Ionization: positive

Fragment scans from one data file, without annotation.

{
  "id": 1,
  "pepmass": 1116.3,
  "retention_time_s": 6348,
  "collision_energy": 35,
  "mz": [758.6, 779.5, 844.6, 845.6, 927.6, 932.6, 937.3, 943.2, 959.1, 960.0, 964.4, 965.2, 967.2, 984.7, 992.6, 1044.0, 1045.8, 1052.7, 1053.5, 1056.4, 1072.6, 1096.4, 1099.5, 1100.2, 1102.0, 1103.0, 1103.7, 1104.3],
  "ab": [6, 5, 5, 10, 4, 6, 5, 9, 16, 9, 24, 8, 6, 6, 4, 10, 8, 4, 9, 5, 4, 10, 11, 42, 4, 4, 100, 4]
}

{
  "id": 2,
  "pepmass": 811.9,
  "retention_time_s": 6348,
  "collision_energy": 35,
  "mz": [791.5, 792.2, 794.1, 795.1, 796.0, 796.6, 798.0, 799.0, 800.0, 800.8],
  "ab": [2, 1, 26, 4, 8, 100, 5, 3, 1, 1]
}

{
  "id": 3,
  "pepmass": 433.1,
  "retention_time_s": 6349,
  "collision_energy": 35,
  "mz": [209.1, 238.3, 318.1, 319.2, 320.8, 322.8, 325.7, 345.3, 348.9, 357.4, 362.0, 363.9, 365.9, 373.9, 386.3, 388.8, 389.9, 398.7, 403.7, 405.1, 407.0, 412.4, 414.5, 415.2, 416.0, 422.5, 423.7, 424.9],
  "ab": [25, 20, 34, 37, 75, 38, 36, 48, 18, 25, 26, 44, 46, 45, 28, 100, 34, 34, 48, 17, 25, 39, 78, 73, 21, 47, 26, 35]
}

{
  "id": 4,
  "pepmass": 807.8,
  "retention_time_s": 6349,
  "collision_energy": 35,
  "mz": [496.3, 561.0, 747.7, 787.4, 790.2, 791.2, 792.0, 792.7, 794.5, 795.8],
  "ab": [1, 2, 1, 2, 34, 3, 6, 100, 5, 2]
}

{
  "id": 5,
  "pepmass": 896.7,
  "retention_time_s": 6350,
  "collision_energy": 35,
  "mz": [459.6, 465.1, 508.5, 513.4, 516.6, 561.1, 584.2, 587.3, 601.4, 619.3, 668.8, 669.8, 757.7, 763.9, 774.7, 777.7, 786.4, 810.5, 831.7, 835.0, 870.8, 878.6, 879.7, 880.6, 882.3, 883.9, 887.7, 896.6],
  "ab": [23, 22, 14, 13, 18, 13, 23, 34, 19, 20, 38, 30, 23, 16, 22, 29, 30, 73, 39, 52, 15, 95, 100, 41, 17, 12, 22, 22]
}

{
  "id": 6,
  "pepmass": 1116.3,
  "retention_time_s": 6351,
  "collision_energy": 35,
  "mz": [664.5, 813.4, 845.0, 845.8, 878.5, 927.9, 932.5, 943.0, 943.7, 958.5, 959.5, 960.3, 964.7, 967.3, 985.7, 1004.6, 1043.8, 1045.5, 1046.3, 1048.2, 1053.3, 1054.2, 1096.3, 1098.6, 1099.5, 1100.3, 1103.6, 1104.4],
  "ab": [6, 6, 9, 5, 5, 4, 9, 6, 5, 8, 6, 7, 15, 4, 4, 4, 9, 9, 5, 4, 9, 5, 8, 7, 9, 35, 100, 7]
}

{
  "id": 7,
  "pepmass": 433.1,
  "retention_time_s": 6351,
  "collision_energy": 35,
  "mz": [285.0, 315.0, 318.1, 320.8, 323.1, 343.8, 353.1, 360.7, 361.9, 364.2, 369.1, 372.9, 373.9, 376.8, 379.8, 388.1, 389.0, 389.6, 395.4, 399.5, 407.4, 409.8, 415.2, 416.3, 419.0, 422.7, 425.1, 432.9],
  "ab": [43, 39, 32, 90, 48, 34, 25, 35, 39, 40, 33, 43, 32, 33, 50, 30, 49, 35, 34, 68, 90, 39, 66, 27, 100, 36, 31, 88]
}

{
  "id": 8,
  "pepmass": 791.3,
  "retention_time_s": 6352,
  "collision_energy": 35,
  "mz": [493.1, 563.1, 591.8, 594.7, 605.5, 618.6, 646.1, 662.9, 668.2, 700.1, 704.5, 710.1, 711.9, 718.2, 726.7, 728.2, 729.5, 731.3, 732.1, 748.0, 772.7, 773.4, 774.5, 776.1, 777.5, 778.9, 779.6, 780.8],
  "ab": [15, 37, 20, 16, 22, 19, 37, 20, 24, 19, 25, 38, 19, 23, 35, 30, 18, 20, 21, 30, 100, 53, 28, 85, 64, 40, 27, 30]
}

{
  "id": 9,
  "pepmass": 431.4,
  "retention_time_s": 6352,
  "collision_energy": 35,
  "mz": [208.9, 262.1, 311.1, 313.2, 315.4, 318.9, 319.9, 320.9, 322.0, 341.1, 342.0, 343.0, 355.0, 358.0, 359.0, 360.6, 371.2, 373.2, 374.8, 386.4, 390.1, 408.8, 411.1, 413.1, 414.2, 417.0, 422.8, 431.2],
  "ab": [12, 8, 7, 8, 6, 48, 9, 93, 11, 9, 9, 33, 8, 14, 13, 100, 15, 7, 8, 15, 10, 9, 7, 62, 14, 9, 20, 15]
}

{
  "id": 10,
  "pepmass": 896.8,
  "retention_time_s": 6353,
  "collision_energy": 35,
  "mz": [341.2, 482.4, 483.4, 501.1, 537.4, 547.2, 588.5, 625.5, 660.4, 673.5, 708.3, 714.1, 741.5, 763.4, 768.2, 785.7, 827.1, 827.7, 829.7, 833.6, 835.2, 838.8, 852.5, 853.7, 879.0, 879.6, 880.6, 883.1],
  "ab": [18, 16, 15, 16, 13, 16, 15, 15, 16, 40, 15, 13, 25, 14, 14, 51, 23, 19, 17, 16, 18, 17, 24, 13, 100, 46, 23, 37]
}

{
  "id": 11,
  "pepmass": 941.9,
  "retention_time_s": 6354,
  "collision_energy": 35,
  "mz": [597.0, 653.5, 654.2, 726.7, 742.0, 755.5, 772.7, 785.5, 790.5, 800.8, 811.1, 825.3, 826.7, 827.6, 828.8, 832.5, 848.6, 853.8, 863.3, 864.2, 869.2, 897.9, 922.8, 924.0, 926.0, 927.5, 929.8, 932.5],
  "ab": [4, 4, 2, 5, 4, 2, 2, 4, 4, 3, 9, 4, 12, 2, 4, 3, 2, 3, 3, 2, 4, 10, 2, 100, 9, 3, 6, 4]
}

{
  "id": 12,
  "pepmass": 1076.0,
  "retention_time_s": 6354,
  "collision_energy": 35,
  "mz": [392.3, 480.6, 516.4, 582.5, 661.6, 681.5, 692.6, 775.1, 779.7, 807.0, 849.1, 909.3, 910.9, 920.8, 958.8, 963.5, 966.5, 992.6, 997.0, 1001.9, 1006.0, 1007.7, 1014.3, 1031.6, 1058.3, 1062.5, 1063.2, 1073.1],
  "ab": [8, 8, 7, 6, 9, 8, 7, 10, 13, 17, 8, 12, 7, 7, 7, 12, 15, 7, 16, 100, 39, 8, 18, 6, 49, 9, 7, 16]
}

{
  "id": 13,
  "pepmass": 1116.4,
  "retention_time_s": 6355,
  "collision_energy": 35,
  "mz": [664.5, 758.7, 779.5, 812.9, 845.4, 878.5, 927.5, 932.7, 933.8, 943.0, 943.8, 958.4, 959.5, 960.2, 964.7, 991.7, 992.6, 1040.4, 1044.0, 1045.8, 1053.4, 1096.1, 1096.9, 1097.9, 1099.2, 1100.3, 1101.1, 1103.6],
  "ab": [4, 5, 6, 5, 13, 7, 4, 7, 4, 5, 5, 4, 10, 6, 20, 4, 4, 4, 12, 8, 11, 8, 8, 4, 20, 37, 8, 100]
}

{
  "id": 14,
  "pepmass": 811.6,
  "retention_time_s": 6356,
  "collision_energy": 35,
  "mz": [561.0, 791.9, 793.8, 795.8, 796.4, 798.5, 799.4],
  "ab": [1, 2, 25, 13, 100, 4, 3]
}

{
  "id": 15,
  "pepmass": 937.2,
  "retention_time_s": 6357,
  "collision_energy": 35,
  "mz": [664.6, 688.4, 750.9, 758.7, 768.3, 771.1, 779.0, 780.1, 800.0, 845.7, 846.9, 848.7, 850.5, 861.1, 863.6, 872.8, 874.5, 876.8, 917.0, 918.1, 919.4, 920.6, 921.8, 922.6, 923.5, 924.6, 925.2, 926.1],
  "ab": [1, 1, 1, 2, 2, 2, 2, 2, 3, 3, 3, 1, 2, 3, 1, 2, 3, 2, 7, 7, 100, 10, 19, 5, 15, 8, 7, 2]
}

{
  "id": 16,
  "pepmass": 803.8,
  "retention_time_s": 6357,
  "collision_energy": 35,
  "mz": [412.3, 441.3, 478.3, 489.6, 560.9, 595.3, 614.1, 615.0, 666.2, 688.9, 711.4, 713.2, 716.3, 729.9, 731.3, 733.2, 741.9, 759.0, 784.5, 786.2, 787.1, 788.2, 788.8, 789.7, 790.5, 791.7, 793.2, 794.9],
  "ab": [3, 2, 2, 3, 4, 2, 2, 5, 4, 5, 9, 3, 2, 4, 5, 3, 3, 4, 6, 71, 10, 55, 100, 13, 35, 4, 4, 5]
}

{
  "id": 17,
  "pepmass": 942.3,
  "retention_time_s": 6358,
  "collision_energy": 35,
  "mz": [729.0, 736.2, 809.8, 818.7, 823.7, 827.2, 863.5, 864.6, 874.1, 875.5, 878.5, 922.2, 923.2, 924.4, 925.4, 928.6, 929.7],
  "ab": [2, 2, 1, 1, 2, 3, 2, 2, 2, 3, 2, 2, 3, 100, 7, 3, 2]
}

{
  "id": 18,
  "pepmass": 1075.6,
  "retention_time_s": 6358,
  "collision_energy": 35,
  "mz": [337.7, 524.2, 615.9, 663.4, 747.0, 758.6, 764.2, 767.9, 808.5, 822.2, 849.4, 850.4, 855.7, 862.3, 893.4, 896.3, 902.4, 942.0, 961.7, 962.9, 985.9, 1002.0, 1003.4, 1012.2, 1056.9, 1057.9, 1060.2, 1063.5],
  "ab": [7, 9, 20, 5, 7, 4, 9, 10, 13, 5, 6, 12, 9, 5, 16, 26, 26, 28, 9, 8, 11, 30, 33, 13, 19, 5, 100, 6]
}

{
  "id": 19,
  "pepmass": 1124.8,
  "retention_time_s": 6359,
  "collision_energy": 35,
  "mz": [837.7, 894.8, 896.1, 910.7, 932.8, 942.9, 951.7, 954.0, 959.7, 971.5, 977.6, 978.8, 980.3, 981.3, 984.9, 1009.3, 1040.2, 1044.2, 1048.2, 1052.3, 1058.3, 1060.2, 1061.5, 1106.4, 1107.7, 1108.5, 1111.1, 1112.3],
  "ab": [37, 32, 38, 30, 38, 25, 58, 45, 51, 26, 23, 75, 69, 27, 24, 62, 42, 26, 25, 24, 45, 33, 61, 32, 25, 40, 100, 61]
}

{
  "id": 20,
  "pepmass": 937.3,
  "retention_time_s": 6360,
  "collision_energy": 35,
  "mz": [589.9, 590.8, 711.7, 759.0, 780.5, 804.0, 820.7, 827.4, 845.6, 846.6, 861.0, 863.8, 864.6, 870.9, 872.5, 873.6, 876.1, 893.6, 916.9, 918.0, 919.0, 919.6, 921.3, 922.2, 923.0, 924.0, 925.1, 926.3],
  "ab": [1, 1, 2, 2, 2, 1, 2, 1, 2, 2, 1, 1, 3, 1, 3, 2, 2, 2, 2, 2, 10, 100, 15, 8, 2, 7, 7, 3]
}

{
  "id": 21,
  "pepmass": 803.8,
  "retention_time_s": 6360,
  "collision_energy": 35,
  "mz": [466.1, 489.9, 523.3, 560.7, 591.3, 621.1, 635.5, 640.7, 680.1, 688.7, 689.6, 711.4, 718.8, 719.6, 721.3, 733.2, 734.9, 737.6, 743.7, 784.0, 786.2, 787.0, 788.6, 789.4, 790.2, 791.7, 792.7, 795.2],
  "ab": [1, 1, 2, 3, 1, 2, 1, 2, 4, 3, 6, 2, 5, 2, 2, 2, 2, 3, 2, 10, 62, 7, 100, 13, 23, 8, 2, 3]
}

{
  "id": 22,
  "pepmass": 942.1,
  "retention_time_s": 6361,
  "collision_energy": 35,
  "mz": [447.7, 663.2, 696.3, 702.3, 721.0, 758.6, 767.9, 773.3, 775.6, 779.1, 786.2, 795.4, 803.8, 820.1, 827.3, 828.6, 829.3, 863.4, 864.9, 866.4, 878.1, 881.2, 898.7, 922.3, 924.2, 925.5, 927.5, 929.2],
  "ab": [2, 4, 3, 2, 2, 2, 1, 3, 2, 3, 2, 1, 2, 1, 9, 2, 2, 3, 2, 2, 2, 3, 2, 2, 100, 6, 3, 5]
}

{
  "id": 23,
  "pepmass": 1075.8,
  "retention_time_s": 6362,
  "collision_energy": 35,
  "mz": [383.1, 551.3, 559.4, 644.9, 647.5, 668.5, 695.0, 817.4, 837.5, 839.0, 846.4, 860.6, 895.6, 916.2, 935.3, 941.0, 999.7, 1000.4, 1002.1, 1002.8, 1006.9, 1008.0, 1010.9, 1018.4, 1031.7, 1057.3, 1058.8, 1060.2],
  "ab": [5, 5, 3, 11, 10, 4, 3, 5, 16, 5, 8, 6, 29, 52, 23, 12, 11, 26, 41, 10, 13, 5, 46, 7, 8, 4, 34, 100]
}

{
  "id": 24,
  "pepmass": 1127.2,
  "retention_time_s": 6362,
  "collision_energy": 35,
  "mz": [758.7, 813.0, 845.5, 932.6, 933.7, 943.2, 958.5, 960.1, 964.0, 964.6, 983.1, 985.3, 1015.5, 1034.5, 1041.9, 1045.3, 1046.2, 1051.5, 1054.8, 1055.8, 1064.0, 1107.6, 1108.9, 1110.1, 1111.2, 1112.3, 1113.3, 1114.7],
  "ab": [5, 7, 10, 7, 6, 5, 5, 7, 7, 14, 9, 16, 6, 7, 6, 10, 5, 6, 18, 6, 5, 27, 16, 12, 84, 10, 13, 100]
}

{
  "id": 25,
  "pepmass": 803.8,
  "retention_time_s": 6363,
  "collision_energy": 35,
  "mz": [431.1, 539.0, 566.6, 597.6, 615.3, 619.8, 629.6, 638.7, 650.1, 664.6, 666.5, 710.7, 714.8, 723.9, 733.4, 734.7, 735.4, 742.0, 745.6, 756.7, 759.7, 783.9, 785.3, 786.2, 786.9, 788.6, 789.5, 790.8],
  "ab": [3, 4, 4, 4, 4, 7, 3, 4, 9, 4, 9, 9, 4, 4, 6, 4, 5, 6, 12, 3, 3, 16, 20, 32, 4, 100, 37, 9]
}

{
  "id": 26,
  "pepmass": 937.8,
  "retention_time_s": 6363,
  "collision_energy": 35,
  "mz": [919.9, 921.6, 922.4, 923.8],
  "ab": [100, 2, 3, 2]
}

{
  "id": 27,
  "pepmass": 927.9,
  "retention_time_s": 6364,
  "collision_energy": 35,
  "mz": [524.4, 657.3, 658.2, 707.9, 715.0, 716.2, 729.6, 739.3, 766.1, 783.3, 813.0, 813.7, 818.9, 838.7, 853.1, 854.1, 855.7, 857.9, 858.9, 859.9, 863.2, 866.6, 885.5, 908.5, 909.5, 913.3, 915.7, 916.5],
  "ab": [28, 26, 32, 28, 43, 22, 26, 26, 30, 25, 56, 42, 24, 28, 34, 27, 37, 35, 31, 56, 26, 24, 22, 72, 64, 54, 100, 25]
}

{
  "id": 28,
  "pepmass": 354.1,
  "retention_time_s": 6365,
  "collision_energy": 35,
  "mz": [173.2, 191.0, 209.2, 226.0, 263.9, 265.0, 279.7, 282.3, 283.2, 289.5, 290.3, 294.1, 295.8, 309.2, 310.1, 311.2, 313.1, 329.0, 330.2, 330.8, 333.9, 335.2, 336.0, 337.2, 339.4, 346.9, 352.0, 354.3],
  "ab": [19, 13, 33, 11, 34, 11, 20, 27, 41, 11, 15, 27, 15, 17, 23, 10, 46, 12, 16, 14, 12, 70, 100, 99, 23, 11, 11, 43]
}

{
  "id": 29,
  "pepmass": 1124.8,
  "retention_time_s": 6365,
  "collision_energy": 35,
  "mz": [779.7, 837.0, 845.5, 848.0, 894.2, 932.6, 952.1, 952.8, 954.0, 967.7, 973.5, 978.5, 979.7, 985.5, 1034.0, 1044.2, 1045.6, 1046.7, 1049.3, 1054.2, 1058.0, 1061.6, 1104.7, 1106.0, 1108.5, 1110.9, 1111.5, 1112.5],
  "ab": [37, 37, 29, 24, 28, 24, 30, 37, 24, 32, 38, 59, 26, 26, 35, 32, 32, 33, 48, 49, 36, 58, 26, 50, 68, 26, 100, 34]
}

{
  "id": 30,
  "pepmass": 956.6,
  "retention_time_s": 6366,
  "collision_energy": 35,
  "mz": [655.7, 662.3, 665.2, 668.3, 669.3, 752.7, 758.6, 799.5, 802.0, 813.9, 836.9, 867.4, 870.0, 880.5, 887.2, 895.0, 913.2, 936.7, 938.8, 939.8, 941.3, 942.2, 943.9],
  "ab": [2, 1, 1, 2, 2, 1, 1, 2, 1, 1, 1, 3, 2, 2, 1, 2, 3, 1, 100, 5, 5, 7, 6]
}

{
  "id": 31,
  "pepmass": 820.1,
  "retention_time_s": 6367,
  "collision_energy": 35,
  "mz": [560.8, 707.6, 740.0, 752.6, 758.9, 800.0, 801.0, 802.5, 803.4, 805.0, 806.3, 807.3, 808.3, 809.3, 811.3],
  "ab": [1, 1, 2, 2, 1, 4, 3, 62, 6, 100, 7, 5, 3, 2, 1]
}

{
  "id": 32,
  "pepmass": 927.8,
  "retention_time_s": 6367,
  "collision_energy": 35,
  "mz": [368.9, 576.5, 589.2, 593.6, 703.6, 715.8, 739.2, 743.7, 759.8, 761.7, 779.2, 798.8, 806.9, 807.5, 808.8, 810.4, 812.6, 813.5, 814.4, 845.1, 845.8, 850.0, 859.2, 865.6, 908.0, 911.0, 915.6, 918.2],
  "ab": [12, 8, 8, 18, 14, 10, 14, 18, 12, 14, 14, 15, 12, 12, 9, 9, 100, 13, 10, 26, 9, 26, 14, 12, 20, 17, 31, 10]
}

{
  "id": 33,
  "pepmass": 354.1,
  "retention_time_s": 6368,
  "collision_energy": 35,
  "mz": [172.8, 191.1, 209.2, 210.2, 234.9, 238.2, 263.8, 271.5, 279.4, 282.1, 283.3, 284.2, 289.9, 298.2, 309.1, 310.1, 312.3, 313.0, 329.7, 330.8, 335.3, 336.3, 337.2, 341.8, 344.8, 346.2, 350.8, 354.0],
  "ab": [20, 17, 25, 16, 16, 16, 25, 20, 33, 44, 51, 17, 15, 25, 21, 59, 28, 64, 28, 68, 100, 57, 78, 24, 18, 16, 30, 45]
}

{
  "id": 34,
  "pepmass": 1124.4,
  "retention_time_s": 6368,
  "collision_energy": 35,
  "mz": [664.6, 890.5, 895.7, 926.5, 932.4, 951.7, 953.7, 959.4, 967.4, 972.1, 973.3, 978.3, 979.1, 980.9, 1009.4, 1041.5, 1045.5, 1046.5, 1048.8, 1057.2, 1061.5, 1104.2, 1106.3, 1107.4, 1108.3, 1109.2, 1110.4, 1111.9],
  "ab": [28, 38, 27, 22, 26, 34, 25, 52, 21, 42, 30, 100, 24, 25, 22, 22, 52, 22, 32, 32, 67, 40, 38, 50, 94, 26, 57, 68]
}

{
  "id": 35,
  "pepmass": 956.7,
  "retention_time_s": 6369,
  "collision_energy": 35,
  "mz": [638.0, 645.6, 688.3, 690.4, 783.2, 819.6, 828.0, 845.5, 848.6, 863.0, 864.6, 888.7, 913.0, 914.4, 935.6, 936.2, 938.8, 939.8, 941.0, 942.4, 943.7, 944.8, 945.8, 947.1],
  "ab": [2, 2, 1, 1, 1, 2, 3, 2, 2, 1, 2, 1, 1, 1, 1, 2, 100, 16, 9, 1, 8, 5, 1, 1]
}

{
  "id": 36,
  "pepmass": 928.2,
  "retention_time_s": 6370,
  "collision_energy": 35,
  "mz": [425.3, 539.2, 542.2, 588.1, 602.4, 647.1, 715.3, 741.4, 759.6, 780.8, 791.7, 809.6, 813.0, 813.8, 843.1, 847.7, 855.4, 859.3, 862.4, 864.6, 868.0, 870.5, 908.8, 911.3, 912.9, 913.6, 915.0, 919.3],
  "ab": [42, 27, 49, 25, 29, 27, 50, 27, 40, 39, 38, 26, 42, 48, 63, 25, 25, 37, 77, 37, 25, 29, 41, 92, 100, 42, 62, 29]
}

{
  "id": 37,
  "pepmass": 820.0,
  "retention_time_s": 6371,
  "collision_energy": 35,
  "mz": [439.9, 471.2, 488.1, 496.7, 497.6, 560.8, 596.3, 614.8, 642.4, 669.0, 674.8, 693.8, 697.6, 710.8, 727.2, 731.5, 737.7, 747.2, 752.5, 800.3, 802.6, 804.9, 805.9, 806.7, 807.6, 808.5, 809.3, 810.3],
  "ab": [3, 1, 1, 3, 1, 3, 2, 2, 2, 1, 2, 3, 1, 2, 2, 2, 1, 2, 1, 2, 50, 100, 10, 5, 4, 5, 2, 3]
}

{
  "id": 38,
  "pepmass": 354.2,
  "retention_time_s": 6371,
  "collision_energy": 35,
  "mz": [173.0, 191.2, 208.9, 209.9, 227.8, 264.0, 266.1, 267.2, 280.9, 282.2, 290.2, 294.2, 310.2, 312.4, 313.4, 325.9, 326.9, 327.9, 329.0, 330.5, 332.0, 335.9, 337.0, 338.2, 343.8, 344.8, 352.1, 353.9],
  "ab": [14, 23, 21, 12, 11, 18, 11, 12, 13, 19, 13, 18, 39, 17, 36, 29, 23, 26, 22, 26, 16, 98, 100, 12, 14, 32, 15, 37]
}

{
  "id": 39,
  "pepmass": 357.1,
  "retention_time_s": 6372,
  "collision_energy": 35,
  "mz": [186.2, 220.2, 238.0, 268.8, 271.2, 279.3, 282.1, 284.9, 286.0, 286.8, 295.2, 296.3, 298.1, 300.1, 301.1, 314.3, 315.9, 329.1, 333.7, 334.9, 338.2, 339.1, 340.1, 345.3, 346.5, 348.0, 351.1, 356.8],
  "ab": [15, 10, 11, 23, 12, 14, 11, 12, 20, 73, 16, 100, 9, 27, 29, 11, 9, 9, 16, 10, 69, 35, 11, 12, 9, 10, 13, 44]
}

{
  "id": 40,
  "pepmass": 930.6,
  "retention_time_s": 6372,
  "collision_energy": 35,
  "mz": [415.1, 486.2, 492.5, 552.1, 601.4, 628.1, 697.2, 758.4, 759.2, 770.0, 770.6, 771.5, 785.7, 788.8, 818.7, 849.9, 854.4, 855.5, 858.3, 859.2, 864.8, 869.3, 911.7, 913.0, 914.4, 915.8, 918.7, 930.3],
  "ab": [10, 12, 11, 9, 18, 15, 10, 13, 11, 21, 9, 17, 15, 11, 22, 23, 39, 12, 25, 100, 13, 14, 10, 10, 50, 41, 32, 12]
}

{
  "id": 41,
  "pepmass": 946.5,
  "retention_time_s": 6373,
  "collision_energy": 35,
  "mz": [523.3, 573.8, 601.3, 717.9, 775.5, 780.0, 783.1, 797.8, 800.8, 808.8, 821.2, 832.9, 835.4, 854.0, 866.5, 868.3, 870.8, 882.4, 895.5, 926.2, 927.1, 928.4, 929.3, 930.3, 931.6, 932.7, 933.9, 934.8],
  "ab": [2, 2, 2, 2, 2, 3, 2, 2, 4, 3, 2, 2, 2, 2, 2, 2, 3, 2, 2, 5, 5, 100, 11, 19, 29, 23, 13, 2]
}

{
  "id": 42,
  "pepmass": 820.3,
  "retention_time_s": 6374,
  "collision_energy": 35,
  "mz": [439.8, 496.3, 561.1, 590.1, 695.6, 696.8, 698.5, 701.4, 708.5, 728.1, 733.5, 736.9, 743.3, 746.4, 749.4, 752.8, 775.6, 779.6, 800.0, 801.1, 802.6, 803.7, 805.1, 806.7, 807.8, 808.8],
  "ab": [2, 1, 2, 2, 1, 1, 1, 1, 2, 3, 2, 1, 2, 2, 2, 2, 1, 2, 4, 4, 53, 9, 100, 6, 8, 7]
}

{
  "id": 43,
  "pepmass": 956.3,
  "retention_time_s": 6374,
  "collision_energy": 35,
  "mz": [418.9, 630.5, 651.1, 653.6, 690.8, 692.9, 694.9, 697.4, 704.6, 743.2, 748.9, 758.6, 778.6, 786.5, 818.5, 822.2, 837.6, 846.1, 866.7, 868.7, 874.1, 889.7, 891.3, 905.3, 938.1, 939.3, 940.3, 944.0],
  "ab": [4, 3, 4, 3, 4, 4, 5, 4, 5, 4, 5, 5, 3, 4, 9, 4, 5, 5, 4, 7, 4, 12, 8, 4, 100, 16, 20, 9]
}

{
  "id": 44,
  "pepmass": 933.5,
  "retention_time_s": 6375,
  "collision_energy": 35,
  "mz": [438.4, 573.3, 575.3, 626.4, 641.9, 667.3, 714.4, 757.6, 758.5, 759.8, 765.6, 792.7, 798.9, 844.4, 853.7, 856.4, 857.5, 859.5, 862.4, 868.6, 870.6, 889.6, 915.1, 915.8, 917.1, 918.0, 919.7, 921.0],
  "ab": [17, 13, 11, 10, 14, 10, 12, 11, 13, 13, 18, 15, 10, 11, 32, 16, 11, 20, 11, 13, 19, 26, 100, 57, 48, 15, 12, 21]
}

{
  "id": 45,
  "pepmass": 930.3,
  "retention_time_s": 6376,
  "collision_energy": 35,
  "mz": [590.6, 640.0, 666.5, 732.2, 741.6, 758.8, 761.7, 770.4, 771.2, 775.5, 788.2, 794.8, 841.6, 842.8, 845.7, 847.8, 849.9, 853.9, 858.9, 861.5, 866.8, 911.1, 911.8, 912.7, 913.5, 915.6, 916.7, 918.4],
  "ab": [36, 21, 29, 17, 19, 72, 13, 60, 17, 15, 25, 22, 23, 23, 34, 22, 48, 36, 63, 18, 30, 15, 28, 15, 23, 100, 53, 93]
}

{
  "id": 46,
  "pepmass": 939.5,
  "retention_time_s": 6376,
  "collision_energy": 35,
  "mz": [379.9, 561.2, 643.4, 754.7, 758.7, 759.6, 767.0, 771.8, 793.9, 817.9, 845.8, 860.9, 867.0, 870.3, 875.8, 878.5, 896.0, 919.4, 920.4, 921.1, 921.8, 922.8, 923.9, 924.6, 925.6, 926.5, 927.4, 929.0],
  "ab": [3, 2, 4, 3, 5, 2, 2, 4, 3, 4, 3, 3, 7, 2, 4, 11, 3, 50, 14, 47, 56, 16, 100, 50, 29, 47, 7, 14]
}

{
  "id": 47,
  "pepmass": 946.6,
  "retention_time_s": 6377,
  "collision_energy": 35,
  "mz": [489.7, 640.9, 665.8, 702.7, 736.2, 747.7, 762.7, 770.8, 780.1, 780.7, 826.4, 827.1, 828.1, 830.0, 837.0, 864.0, 868.0, 869.5, 877.8, 878.7, 883.1, 886.8, 928.1, 928.7, 929.8, 931.1, 932.9, 933.7],
  "ab": [2, 3, 3, 2, 2, 2, 2, 2, 3, 3, 3, 2, 3, 3, 2, 6, 3, 2, 2, 3, 2, 2, 9, 100, 10, 26, 20, 4]
}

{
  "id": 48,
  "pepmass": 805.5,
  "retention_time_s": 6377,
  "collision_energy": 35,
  "mz": [482.4, 494.2, 496.5, 552.0, 561.1, 646.9, 664.5, 711.5, 714.8, 721.4, 725.9, 727.3, 728.2, 733.1, 736.9, 741.6, 742.9, 743.6, 760.4, 785.3, 786.0, 787.2, 788.1, 789.8, 790.5, 792.3, 793.5, 794.3],
  "ab": [26, 10, 23, 12, 33, 11, 10, 17, 12, 11, 9, 14, 13, 25, 24, 23, 30, 11, 14, 24, 23, 65, 100, 65, 78, 67, 70, 22]
}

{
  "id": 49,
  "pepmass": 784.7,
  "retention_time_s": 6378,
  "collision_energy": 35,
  "mz": [367.3, 426.1, 538.3, 555.5, 557.4, 583.3, 587.4, 625.7, 627.1, 628.5, 677.9, 693.8, 711.2, 712.0, 717.0, 718.8, 719.9, 722.2, 723.3, 764.3, 766.0, 767.1, 768.1, 769.4, 770.8, 772.9, 776.5, 781.7],
  "ab": [2, 2, 1, 2, 2, 2, 2, 2, 2, 4, 1, 3, 4, 1, 3, 2, 5, 6, 3, 36, 10, 100, 16, 33, 3, 5, 4, 2]
}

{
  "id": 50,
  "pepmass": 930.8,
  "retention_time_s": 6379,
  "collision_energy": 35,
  "mz": [380.1, 440.0, 472.4, 696.8, 741.6, 758.6, 759.6, 770.7, 779.5, 780.6, 795.8, 804.6, 817.5, 845.7, 846.6, 847.7, 849.9, 850.8, 854.1, 854.8, 859.1, 862.4, 864.6, 911.6, 914.3, 915.9, 916.6, 918.6],
  "ab": [11, 13, 9, 9, 16, 45, 34, 39, 11, 14, 9, 10, 12, 19, 10, 16, 13, 13, 42, 71, 100, 15, 15, 26, 18, 28, 10, 58]
}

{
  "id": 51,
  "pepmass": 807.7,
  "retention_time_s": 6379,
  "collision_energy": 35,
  "mz": [439.7, 560.8, 637.7, 723.7, 728.5, 787.9, 790.2, 791.3, 792.6, 793.5, 794.3, 796.2, 797.7, 798.6],
  "ab": [1, 2, 1, 2, 2, 5, 47, 3, 100, 9, 3, 2, 1, 2]
}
